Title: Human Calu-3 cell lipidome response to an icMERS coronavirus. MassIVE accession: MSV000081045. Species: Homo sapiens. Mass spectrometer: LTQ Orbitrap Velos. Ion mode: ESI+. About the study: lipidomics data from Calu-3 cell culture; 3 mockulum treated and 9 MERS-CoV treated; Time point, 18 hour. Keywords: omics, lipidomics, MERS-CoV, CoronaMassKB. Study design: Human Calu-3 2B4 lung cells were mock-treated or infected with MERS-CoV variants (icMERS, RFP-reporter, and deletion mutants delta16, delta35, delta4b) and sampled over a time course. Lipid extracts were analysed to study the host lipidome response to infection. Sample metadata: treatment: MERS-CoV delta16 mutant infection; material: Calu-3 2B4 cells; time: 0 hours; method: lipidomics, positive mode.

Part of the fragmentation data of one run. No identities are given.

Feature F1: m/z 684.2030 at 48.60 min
147.0655   74 / 149.0449   271 / 184.0735   40 / 207.0324   85 / 221.0844   478
223.0638   65 / 225.0430   266 / 238.2533   30 / 239.0950   127 / 250.2533   135
266.9993   89 / 281.0514   168 / 285.0097   179 / 299.0616   128 / 341.0177   999
355.0701   680 / 359.0287   698 / 400.9849   162 / 415.0374   34 / 418.9955   59
429.0884   384 / 475.0026   78

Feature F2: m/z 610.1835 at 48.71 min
147.0657   49 / 149.0449   123 / 221.0845   313 / 239.0952   89 / 266.9991   109
281.0514   191 / 285.0098   220 / 299.0619   123 / 326.9652   25 / 344.9764   34
355.0702   999 / 400.9847   145 / 415.0372   98 / 418.9951   45

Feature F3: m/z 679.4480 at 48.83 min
184.0735   838 / 185.0769   137 / 383.1408   26 / 439.2036   220 / 455.1981   104
493.2508   77 / 495.2661   285 / 511.2612   999 / 549.3127   73 / 551.3288   104
567.3239   698 / 605.3761   53 / 623.3868   144 / 661.4392   40

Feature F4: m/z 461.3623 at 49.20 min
83.0143   51 / 85.0364   296 / 99.0349   357 / 113.0442   80 / 141.0346   755
148.9830   86 / 155.0527   639 / 167.0042   22 / 289.1035   999 / 303.1297   985
307.1781   344 / 321.1973   294

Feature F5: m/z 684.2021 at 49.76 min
147.0657   81 / 149.0449   278 / 167.0556   27 / 207.0322   88 / 221.0845   447
223.0637   52 / 225.0431   262 / 239.0952   139 / 266.9989   83 / 281.0512   171
285.0097   169 / 295.1034   36 / 299.0619   106 / 324.9886   23 / 341.0179   999
355.0701   633 / 359.0286   699 / 400.9847   150 / 415.0401   30 / 418.9944   49
429.0885   384 / 475.0031   59

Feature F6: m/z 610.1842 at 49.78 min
147.0657   130 / 149.0450   397 / 167.0553   49 / 221.0845   634 / 225.0429   64
239.0952   206 / 266.9992   409 / 268.9788   35 / 281.0512   487 / 285.0098   768
299.0619   335 / 326.9657   94 / 339.0389   29 / 341.0183   34 / 344.9766   117
355.0702   999 / 359.0272   23 / 400.9846   372 / 415.0374   84 / 418.9942   116

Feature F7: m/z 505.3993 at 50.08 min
205.2480   40 / 253.2646   41 / 283.0341   70 / 301.2510   32 / 307.2563   31
336.2263   37 / 421.4099   46 / 443.4883   50 / 445.3436   166 / 447.2934   40
449.4137   32 / 459.4229   82 / 460.4201   86 / 463.4760   47 / 464.3415   35
469.4397   81 / 477.9931   30 / 479.8466   31 / 487.5218   999 / 488.4539   159
496.5415   175 / 497.3615   44

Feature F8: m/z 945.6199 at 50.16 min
319.0909   337 / 362.3120   87 / 417.2888   85 / 477.6556   100 / 484.4161   113
485.4537   145 / 538.4639   89 / 627.6741   999 / 628.6196   259 / 632.9987   117
633.6893   184 / 675.5516   96 / 751.7930   168 / 759.5480   103 / 760.7611   95
833.7372   121 / 868.8845   110 / 885.6083   148 / 886.8329   116 / 887.7581   129
909.8746   143 / 926.9564   293

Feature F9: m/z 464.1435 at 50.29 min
97.1256   47 / 104.0954   54 / 147.0662   93 / 149.0452   356 / 149.0635   57
151.0414   120 / 225.0464   63 / 225.7728   65 / 227.0390   77 / 227.2479   65
237.9027   47 / 273.9411   55 / 294.1570   59 / 326.9877   100 / 341.0214   166
342.0197   164 / 343.0160   999 / 359.0293   159 / 360.0305   150 / 361.0264   670
416.2053   62 / 417.1176   53

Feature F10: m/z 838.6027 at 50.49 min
627.6182   156 / 651.6661   117 / 652.6786   170 / 653.6298   999 / 697.7016   82
740.7966   21 / 780.6415   34

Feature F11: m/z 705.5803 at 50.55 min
125.0000   29 / 184.0736   999 / 185.0771   268 / 186.0779   105

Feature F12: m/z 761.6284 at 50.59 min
183.9949   999 / 184.9883   232 / 281.0988   105 / 282.1164   78 / 283.0639   99
284.1663   51 / 302.1354   28 / 430.1981   26 / 431.1564   68 / 432.2366   32
433.1454   30 / 503.0681   35 / 504.1067   106 / 505.1840   145 / 506.2294   121
507.2014   41 / 576.6190   152 / 663.5720   40 / 702.6426   66 / 703.6547   53
743.6545   41 / 744.4911   32

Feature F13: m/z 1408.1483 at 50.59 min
98.9841   58 / 125.0000   150 / 184.0736   999 / 185.0771   121 / 186.0778   26

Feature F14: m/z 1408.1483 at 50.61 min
685.7524   27 / 686.7659   32 / 703.8429   999 / 704.7021   893 / 705.6355   189
717.7330   35 / 718.7417   39 / 886.8184   516 / 887.7273   726 / 888.6749   186

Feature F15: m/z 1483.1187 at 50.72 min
685.6476   25 / 703.5862   546 / 717.6202   24 / 779.9897   41 / 780.6002   861
794.5270   96 / 886.6978   28 / 963.6444   999 / 1424.1130   26

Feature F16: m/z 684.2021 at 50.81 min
147.0658   85 / 149.0450   268 / 167.0556   40 / 207.0325   84 / 221.0845   421
223.0639   63 / 225.0432   255 / 239.0950   140 / 266.9992   84 / 281.0513   171
285.0099   167 / 295.1042   29 / 299.0623   126 / 324.9871   28 / 341.0178   999
355.0703   684 / 359.0287   707 / 400.9846   146 / 415.0367   42 / 418.9954   40
429.0888   356 / 475.0038   69

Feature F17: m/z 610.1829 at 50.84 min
147.0656   37 / 149.0450   127 / 221.0845   302 / 239.0952   87 / 266.9991   103
281.0514   182 / 285.0099   196 / 299.0618   137 / 326.9662   30 / 344.9772   34
355.0703   999 / 400.9847   144 / 415.0367   107 / 418.9956   42 / 489.0558   22

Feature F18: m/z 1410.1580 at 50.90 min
686.7157   32 / 687.7743   25 / 703.6475   487 / 704.6788   998 / 705.6702   999
706.6615   619 / 707.6877   112 / 718.6808   49 / 719.7865   38 / 720.7285   31
886.8462   178 / 887.7433   533 / 888.7502   769 / 889.7224   605 / 890.6786   139

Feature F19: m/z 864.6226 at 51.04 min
445.2704   20 / 522.6371   29 / 540.6016   179 / 604.6666   27 / 653.6407   999
678.7061   50 / 679.7873   148 / 702.6060   27 / 722.9134   31 / 726.8820   20
782.7330   59 / 786.8557   20 / 788.8187   24 / 805.8065   25 / 806.7067   246
846.6889   93 / 847.9349   42

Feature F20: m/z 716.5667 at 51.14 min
184.0570   400 / 536.5943   160 / 554.6132   51 / 573.8698   26 / 574.6964   24
575.6284   176 / 619.6560   33 / 698.6171   999 / 699.5934   124 / 707.8090   27

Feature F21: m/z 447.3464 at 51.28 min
85.0202   200 / 98.9934   180 / 141.0178   716 / 148.9804   57 / 166.9911   23
289.0753   999 / 307.1451   314 / 430.9297   29

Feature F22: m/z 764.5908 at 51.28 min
95.0851   43 / 105.0698   21 / 119.0855   21 / 121.1005   22 / 124.9996   23
133.1013   21 / 184.0735   999 / 203.1797   25 / 337.2744   166 / 579.5259   79
623.5041   242 / 666.4579   94

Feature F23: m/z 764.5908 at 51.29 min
184.0318   75 / 577.6284   40 / 578.6658   31 / 579.5908   214 / 623.5764   920
624.1773   25 / 666.5730   64 / 706.5920   999

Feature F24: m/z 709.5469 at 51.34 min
124.9998   30 / 184.0734   999 / 185.0770   346 / 186.0777   245 / 187.0812   27

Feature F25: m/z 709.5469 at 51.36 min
184.0041   999 / 184.9883   344 / 185.9706   242 / 186.9834   26

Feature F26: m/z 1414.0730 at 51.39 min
706.6860   950 / 707.6042   999 / 708.5780   172 / 720.6533   136 / 721.6530   154
722.6306   26 / 889.6724   47 / 890.6871   69 / 1354.0753   41

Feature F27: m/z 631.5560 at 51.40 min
145.0615   108 / 147.0686   86 / 161.0599   92 / 163.1174   180 / 164.0615   88
173.1234   90 / 175.0687   98 / 201.1354   77 / 267.2669   143 / 268.2050   163
271.2412   123 / 272.2195   120 / 289.2356   196 / 290.2437   219 / 328.3397   101
341.3937   96 / 342.3211   106 / 345.2924   684 / 346.3049   999 / 347.2984   274
556.5934   141 / 574.6688   101

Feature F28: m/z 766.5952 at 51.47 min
146.9819   189 / 184.0735   999 / 185.0772   106 / 186.0775   28 / 339.2886   21
561.4885   83 / 583.4702   280 / 624.5060   23 / 625.5104   129 / 668.4617   92
707.4626   165

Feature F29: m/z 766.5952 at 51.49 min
184.0147   162 / 185.0448   23 / 583.5308   162 / 623.6573   39 / 624.6442   62
625.5919   655 / 668.5533   133 / 707.5430   999 / 708.6006   854 / 748.8172   40
749.6478   24

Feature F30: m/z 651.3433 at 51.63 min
277.2815   99 / 295.2733   912 / 322.0257   522 / 341.3013   75 / 632.5381   63
633.7474   232 / 634.4028   999

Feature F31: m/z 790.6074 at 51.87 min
183.9823   190 / 603.5984   45 / 604.5880   64 / 605.5856   528 / 649.5648   218
692.5673   57 / 731.6644   53 / 732.5867   999 / 772.6796   30

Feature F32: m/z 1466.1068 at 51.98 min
732.6649   763 / 733.6145   999 / 734.6219   350 / 746.6471   109 / 747.6509   150
748.7365   55 / 915.7737   38 / 916.7955   60 / 917.8513   32 / 1406.1625   34
1407.1309   46

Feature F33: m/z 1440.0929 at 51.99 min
706.6768   892 / 707.6647   860 / 708.6383   139 / 720.6863   118 / 721.6725   118
732.7106   886 / 733.6791   999 / 734.6502   183 / 746.6956   120 / 747.7039   152
748.7046   28 / 889.7557   52 / 890.7314   55 / 915.7310   47 / 916.7200   62
1380.1279   81 / 1381.2233   31

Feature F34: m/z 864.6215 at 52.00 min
522.6220   57 / 540.5781   999 / 653.6779   113 / 679.6055   182 / 702.6341   126
806.6815   324 / 846.7448   24 / 847.6230   22

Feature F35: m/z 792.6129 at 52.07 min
146.9817   171 / 184.0734   999 / 185.0772   65 / 186.0785   26 / 587.5048   74
607.5601   39 / 609.4852   331 / 651.5277   28 / 694.4750   33 / 733.4776   171

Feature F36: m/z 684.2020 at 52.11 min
147.0657   102 / 149.0449   319 / 207.0325   100 / 221.0845   463 / 223.0641   67
225.0432   273 / 239.0952   142 / 252.2684   79 / 264.2687   614 / 265.2720   564
266.9991   105 / 281.0513   196 / 282.2796   60 / 285.0098   201 / 299.0619   123
341.0178   999 / 355.0702   562 / 359.0287   718 / 400.9847   155 / 418.9947   61
429.0885   215 / 475.0036   66

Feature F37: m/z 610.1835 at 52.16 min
147.0659   62 / 149.0452   215 / 167.0556   28 / 221.0847   436 / 225.0430   36
239.0955   118 / 266.9995   206 / 281.0517   281 / 285.0101   415 / 299.0622   194
326.9657   47 / 344.9775   67 / 355.0706   999 / 400.9851   209 / 415.0374   106
418.9958   67

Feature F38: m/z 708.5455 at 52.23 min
124.9999   24 / 184.0735   999 / 185.0771   282 / 186.0778   118

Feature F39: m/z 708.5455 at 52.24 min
184.0273   999 / 185.0196   271 / 186.0463   127

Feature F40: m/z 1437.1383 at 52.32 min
704.9700   49 / 705.6921   608 / 719.6331   35 / 732.6206   998 / 733.5925   28
746.6316   97 / 915.6584   999 / 916.6628   31

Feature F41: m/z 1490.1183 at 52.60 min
732.6264   894 / 746.6562   142 / 758.6128   999 / 772.6349   145 / 915.6720   54
941.6519   51 / 1431.0841   58

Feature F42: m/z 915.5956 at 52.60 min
95.0854   38 / 104.1071   53 / 109.1014   35 / 133.1004   31 / 145.1015   47
184.0733   999 / 189.1617   38 / 203.1802   40 / 217.1950   60 / 283.0210   47
297.2578   180 / 313.2502   42 / 315.2682   429 / 317.0644   54 / 331.2645   46
333.2791   57 / 335.0719   38 / 341.3050   546 / 371.2946   633 / 389.3040   67
655.5664   445 / 732.5531   49

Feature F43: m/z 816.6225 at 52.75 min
183.9499   244 / 605.6894   58 / 629.6501   126 / 630.6251   162 / 631.6119   999
633.7164   36 / 662.7205   22 / 675.7000   70 / 718.5821   135 / 757.5472   181
758.6325   310 / 798.7331   53 / 799.6707   62

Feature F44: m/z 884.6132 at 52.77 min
184.0610   288 / 282.9987   261 / 476.4190   436 / 504.0796   144 / 541.5807   135
551.4346   132 / 577.6437   222 / 601.1345   237 / 602.3432   292 / 605.6830   304
628.4186   155 / 686.9432   136 / 690.6701   257 / 699.6484   330 / 797.9261   132
824.5430   999 / 825.6255   287 / 826.6936   269 / 838.8489   179 / 842.9227   401
866.7573   818 / 867.5529   128

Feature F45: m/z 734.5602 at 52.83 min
184.0227   999 / 185.0115   263 / 186.0106   112

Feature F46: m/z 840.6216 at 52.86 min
629.7000   40 / 641.7664   34 / 653.6561   103 / 654.6075   164 / 655.6282   999
699.6043   70 / 742.6637   20 / 781.5938   31 / 782.5889   554

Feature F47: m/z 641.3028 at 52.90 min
249.3040   38 / 267.2376   603 / 340.0543   228 / 622.4557   34 / 624.2367   999

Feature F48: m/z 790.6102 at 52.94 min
183.9592   721 / 309.2891   25 / 506.4351   20 / 524.3212   88 / 591.5553   321
603.5500   36 / 604.6035   41 / 605.5953   545 / 649.5479   190 / 692.4991   123
730.5081   104 / 731.5987   108 / 732.5878   999

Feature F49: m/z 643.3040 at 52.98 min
267.2633   399 / 268.3050   137 / 340.1566   91 / 341.1908   75 / 342.0395   91
624.2012   72 / 625.4935   167 / 626.3530   999

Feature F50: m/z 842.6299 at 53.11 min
184.0457   160 / 478.4259   47 / 522.5823   46 / 631.7363   115 / 643.5859   106
655.6754   138 / 656.7051   262 / 657.6977   999 / 658.3339   37 / 659.5986   97
700.6680   148 / 701.6719   135 / 744.6699   87 / 755.9525   40 / 780.6487   53
782.5726   150 / 783.5452   719 / 784.7682   658 / 804.6534   88 / 805.6170   59
824.6929   200 / 825.6821   68

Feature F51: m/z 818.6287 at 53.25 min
183.9990   377 / 498.4848   37 / 499.1879   35 / 605.7139   118 / 606.8011   135
607.6698   306 / 619.6303   131 / 631.6804   95 / 632.7127   45 / 633.6967   999
635.7761   66 / 649.7054   366 / 677.8948   71 / 720.6820   142 / 731.5607   55
756.7193   50 / 758.7101   116 / 759.6199   860 / 760.7048   459 / 780.7305   116
800.6754   237 / 801.7826   109

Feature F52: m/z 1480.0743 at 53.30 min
538.6964   47 / 720.5961   391 / 721.6821   945 / 722.6609   808 / 723.6912   302
732.7514   56 / 733.7196   93 / 734.6221   89 / 735.9119   135 / 736.5840   112
758.6912   481 / 759.6511   996 / 760.6835   999 / 761.7001   520 / 773.6654   70
774.6752   163 / 882.8251   50 / 905.7385   78 / 906.7466   69 / 943.4288   140
944.7352   42 / 1422.1945   125

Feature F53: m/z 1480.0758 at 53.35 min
720.6831   578 / 721.6841   794 / 722.7411   385 / 732.9686   22 / 734.6864   118
735.7305   100 / 736.7578   92 / 746.7162   26 / 747.6683   25 / 758.6877   620
759.7523   999 / 760.6953   491 / 772.7454   77 / 773.7725   147 / 774.7582   99
903.7577   53 / 904.7856   83 / 905.7803   25 / 942.8726   50 / 943.9055   46
1420.1530   38 / 1421.1768   107

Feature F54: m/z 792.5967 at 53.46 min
183.9965   367 / 605.6575   39 / 606.6884   70 / 607.6687   315 / 649.7036   100
650.6520   426 / 651.5779   999 / 652.1958   29

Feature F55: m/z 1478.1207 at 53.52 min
720.5901   884 / 732.6873   22 / 734.6173   142 / 746.7617   20 / 758.6052   999
772.7239   145 / 903.7095   51 / 941.7736   60 / 1419.0771   37

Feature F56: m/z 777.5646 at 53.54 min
95.0854   82 / 103.1062   56 / 121.9530   59 / 168.1113   57 / 174.9827   55
184.0734   999 / 185.0772   221 / 198.1382   57 / 367.1754   64 / 371.0547   72
393.1836   60 / 534.9973   71 / 578.5226   442 / 592.5375   658 / 594.4937   76
628.6978   56 / 644.6513   62 / 662.8297   71

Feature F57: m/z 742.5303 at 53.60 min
91.0540   20 / 95.0854   37 / 109.1012   23 / 119.0855   22 / 124.9998   20
146.9819   239 / 184.0735   999 / 203.1797   28 / 204.1831   22 / 239.2374   20
313.2742   132 / 314.2776   173 / 315.2804   86 / 537.4883   128 / 559.4698   154
599.5043   29 / 600.5076   44 / 601.5110   369 / 683.4632   55 / 742.5348   25

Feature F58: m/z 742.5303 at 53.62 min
184.0163   65 / 559.5717   33 / 599.6533   103 / 600.7408   192 / 601.5982   999
602.2698   26 / 683.5190   260

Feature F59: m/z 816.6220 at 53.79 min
91.8994   22 / 115.0340   22 / 130.8610   22 / 184.0735   999 / 200.0520   24
243.9077   25 / 279.8298   22 / 357.6581   25 / 363.3238   23 / 364.0318   24
378.8163   24 / 389.4764   26 / 411.3927   23 / 418.4984   23 / 490.1083   25
605.5528   143 / 631.5645   214 / 645.4906   21 / 675.5288   34 / 679.0938   27
699.8580   25 / 718.4845   94

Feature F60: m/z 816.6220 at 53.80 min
183.9792   45 / 605.6490   294 / 629.6993   22 / 630.9359   45 / 631.6975   999
675.6500   149 / 718.5866   81 / 757.6204   57 / 758.6817   92

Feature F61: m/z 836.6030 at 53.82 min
184.0173   501 / 185.0788   107 / 186.0904   47 / 651.6529   999 / 749.6530   30

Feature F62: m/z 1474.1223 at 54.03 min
690.6433   689 / 691.6039   36 / 692.7358   36 / 704.6332   84 / 716.7020   97
758.7399   125 / 782.8082   25 / 783.7842   36 / 784.7318   999 / 798.8229   144
873.7544   27 / 967.7266   72 / 1415.2788   75

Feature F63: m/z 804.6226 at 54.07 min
605.5999   999 / 621.6146   22 / 649.5732   202 / 745.5400   151 / 746.6153   192
